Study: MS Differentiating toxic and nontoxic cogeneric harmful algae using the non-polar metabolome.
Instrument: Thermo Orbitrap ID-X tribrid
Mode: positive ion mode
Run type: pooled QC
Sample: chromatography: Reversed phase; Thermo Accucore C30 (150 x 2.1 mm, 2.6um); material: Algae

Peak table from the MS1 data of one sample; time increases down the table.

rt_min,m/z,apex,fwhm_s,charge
7.47,777.680,8.4e5,7,-
7.47,1796.464,8.2e5,5,1
7.48,1544.093,2.2e6,4,1
7.48,1801.461,7.4e5,6,1
7.49,1068.802,4.3e6,3,1
7.49,738.661,3.7e6,4,1
7.49,898.786,2.8e6,4,1
7.49,764.677,2.6e6,4,1
7.49,1076.864,1.7e6,3,1
7.49,887.854,1.1e6,3,1
7.49,842.724,1.1e6,3,1
7.49,956.791,8.7e5,10,-
7.49,808.739,8.3e5,3,1
7.49,815.547,7.8e5,3,1
7.49,951.805,6.1e5,4,-
7.49,834.755,5.8e5,4,-
7.50,1062.849,2.3e6,3,1
7.50,786.734,1.9e6,3,1
7.50,819.648,1.6e6,3,1
7.50,873.839,1.5e6,3,1
7.50,997.726,1.4e6,3,1
7.50,1430.999,1.2e6,3,1
7.50,1020.880,7.6e5,3,1
7.50,1107.842,7.1e5,3,-
7.51,1020.802,8.3e5,3,1
7.51,1591.174,8.1e5,6,1
7.51,734.588,6.7e5,4,-
7.52,969.764,7.5e5,5,-
7.53,923.854,4.0e6,3,1
7.53,976.833,3.5e6,4,1
7.53,937.870,2.9e6,4,1
7.53,920.770,1.9e6,3,1
7.53,897.695,1.9e6,4,1
7.53,895.749,1.6e6,4,-
7.53,923.789,6.7e5,4,-
7.54,878.723,3.9e6,5,1
7.54,1444.062,2.1e6,4,1
7.54,970.786,1.9e6,4,-
7.54,1791.443,1.4e6,3,1
7.54,1770.383,6.4e5,7,1
7.55,947.710,2.7e6,5,1
7.55,1765.428,1.8e6,4,1
7.55,960.859,1.5e6,6,1
7.55,1816.447,1.4e6,3,1
7.55,934.844,1.3e6,4,1
7.55,1841.460,1.1e6,3,1
7.55,974.875,9.3e5,5,1
7.56,945.764,4.4e6,4,-
7.56,1013.836,4.3e6,4,-
7.56,890.781,4.0e6,5,1
7.56,1026.849,3.8e6,4,1
7.56,864.765,3.6e6,5,1
7.56,929.742,2.3e6,5,-
7.56,1291.406,8.0e5,3,1
7.56,812.734,7.6e5,7,-
7.56,937.669,6.8e5,3,-
7.56,937.769,6.6e5,3,-
7.57,980.770,2.0e6,4,1
7.57,848.734,1.1e6,4,-
7.57,1495.470,7.9e5,3,1
7.57,948.859,7.0e5,4,-
7.57,1290.406,5.9e5,3,-
7.58,1451.402,2.9e6,3,1
7.58,1689.397,2.2e6,4,1
7.58,1564.354,1.9e6,2,1
7.58,1739.413,1.8e6,3,1
7.58,1470.077,1.7e6,5,1
7.58,1715.411,1.6e6,7,-
7.58,1044.802,1.1e6,4,1
7.58,1563.350,9.7e5,3,-
7.58,1871.484,8.9e5,5,1
7.58,1502.219,8.6e5,3,-
7.58,1475.200,8.1e5,3,1
7.58,1466.418,7.8e5,3,-
7.58,1587.351,7.8e5,3,1
7.58,1454.423,7.7e5,3,1
7.58,938.781,6.4e5,3,1
7.58,839.754,6.1e5,5,-
7.58,545.456,5.9e5,4,-
7.58,1744.368,5.8e5,4,1
7.58,1613.366,4.0e6,3,1
7.58,1663.382,3.8e6,3,1
7.58,818.724,3.5e6,4,1
7.58,904.739,2.3e6,6,1
7.58,954.754,2.1e6,6,1
7.58,1618.321,1.2e6,3,1
7.58,846.754,1.2e6,4,1
7.58,495.441,1.1e6,3,-
7.58,1713.397,1.0e6,3,1
7.59,868.739,4.4e6,4,1
7.59,828.708,2.1e6,4,1
7.59,898.750,1.8e6,3,1
7.59,896.770,1.8e6,3,1
7.59,1637.366,1.3e6,3,1
7.59,753.680,1.0e6,4,-
7.59,458.420,7.6e5,6,-
7.59,1694.352,7.5e5,5,1
7.59,883.758,5.9e5,3,-
7.60,898.786,3.8e6,5,1
7.60,819.648,1.8e6,4,1
7.60,726.661,1.5e6,3,1
7.60,1668.337,1.4e6,3,1
7.60,752.676,1.3e6,4,-
7.60,173.449,1.1e6,4,-
7.60,1643.324,8.6e5,2,1
7.60,882.755,6.0e5,4,-
7.61,1433.153,2.6e6,4,1
7.61,802.692,1.8e6,4,1
7.61,1407.137,9.0e5,4,1
7.61,866.781,8.9e5,4,1
7.61,833.701,8.5e5,2,-
7.61,861.637,8.3e5,3,-
7.61,832.697,6.9e5,4,-
7.62,900.744,1.5e6,4,1
7.62,1716.416,1.3e6,8,1
7.62,1459.168,1.3e6,4,1
7.62,1520.093,7.5e5,3,-
7.63,736.718,2.3e6,4,1
7.63,1721.371,7.1e5,8,-
7.64,897.694,4.2e6,6,1
7.64,920.771,2.9e6,4,1
7.64,1054.871,1.6e6,4,-
7.64,823.823,1.4e6,5,1
7.64,948.801,1.0e6,4,1
7.64,837.839,1.0e6,4,1
7.64,1772.395,6.3e5,10,-
7.65,973.725,3.9e6,4,1
7.65,996.801,2.7e6,4,-
7.65,1817.460,2.3e6,3,1
7.65,1516.234,1.8e6,4,1
7.65,1767.442,1.7e6,5,1
7.65,1843.474,1.6e6,3,1
7.65,1893.490,1.4e6,3,1
7.65,1489.215,1.3e6,4,1
7.65,1515.231,1.1e6,3,-
7.65,1455.032,8.9e5,5,1
7.65,1822.415,7.9e5,3,1
7.65,1945.502,6.8e5,4,1
7.65,1774.408,6.4e5,6,-
7.65,1025.836,5.7e5,3,-
7.66,1070.817,4.3e6,4,1
7.66,1496.093,1.3e6,3,1
7.66,1458.077,1.3e6,7,1
7.66,1867.475,1.2e6,3,1
7.66,998.818,8.7e5,2,1
7.66,910.807,8.1e5,4,1
7.66,1920.510,6.8e5,2,-
7.67,478.389,3.9e6,9,-
7.67,963.684,5.9e5,3,-
7.68,1120.833,3.4e6,3,1
7.68,492.405,1.4e6,16,1
7.68,1132.854,1.2e6,7,1
7.68,1773.402,9.2e5,5,-
7.68,880.739,8.2e5,4,-
7.68,879.727,7.9e5,4,-
7.68,1020.802,7.7e5,5,-
7.68,1365.425,7.1e5,4,1
7.68,1568.488,6.3e5,2,1
7.69,870.755,1.7e6,6,-
7.69,1525.421,1.3e6,4,1
7.69,778.692,1.2e6,4,-
7.69,1742.430,1.1e6,12,-
7.69,930.755,9.5e5,3,1
7.69,1484.093,8.9e5,4,1
7.69,1948.500,6.0e5,5,-
7.69,772.649,5.6e5,4,1
7.70,821.663,4.4e6,3,1
7.70,847.679,4.0e6,3,1
7.70,845.733,3.1e6,3,1
7.70,854.723,2.0e6,8,1
7.70,1647.356,9.5e5,2,-
7.70,779.696,9.5e5,3,1
7.70,890.781,9.2e5,4,-
7.70,1038.885,8.4e5,3,1
7.70,1615.382,8.3e5,3,-
7.70,788.750,6.4e5,9,-
7.70,1433.015,4.4e6,3,1
7.70,1572.124,3.2e6,3,1
7.70,1667.413,1.4e6,6,-
7.70,1669.420,1.1e6,3,-
7.70,1546.108,1.0e6,4,1
7.70,1748.395,6.4e5,6,1
7.70,1617.389,6.2e5,2,-
7.70,1697.053,5.7e5,3,-
7.71,1673.370,6.2e5,3,-
7.71,873.774,6.0e5,3,-
7.71,1473.184,5.6e5,3,1
7.72,1743.443,1.8e6,4,1
7.72,752.692,9.5e5,5,1
7.72,766.707,8.3e5,2,-
7.72,1775.417,5.5e5,8,-
7.73,1769.458,4.3e6,3,1
7.73,1028.864,3.1e6,5,1
7.73,947.779,2.5e6,4,1
7.73,974.817,2.4e6,4,1
7.73,902.760,2.3e6,4,1
7.73,1641.397,1.6e6,4,1
7.73,880.739,1.6e6,8,-
7.73,1793.460,1.5e6,4,1
7.73,1668.416,1.5e6,7,-
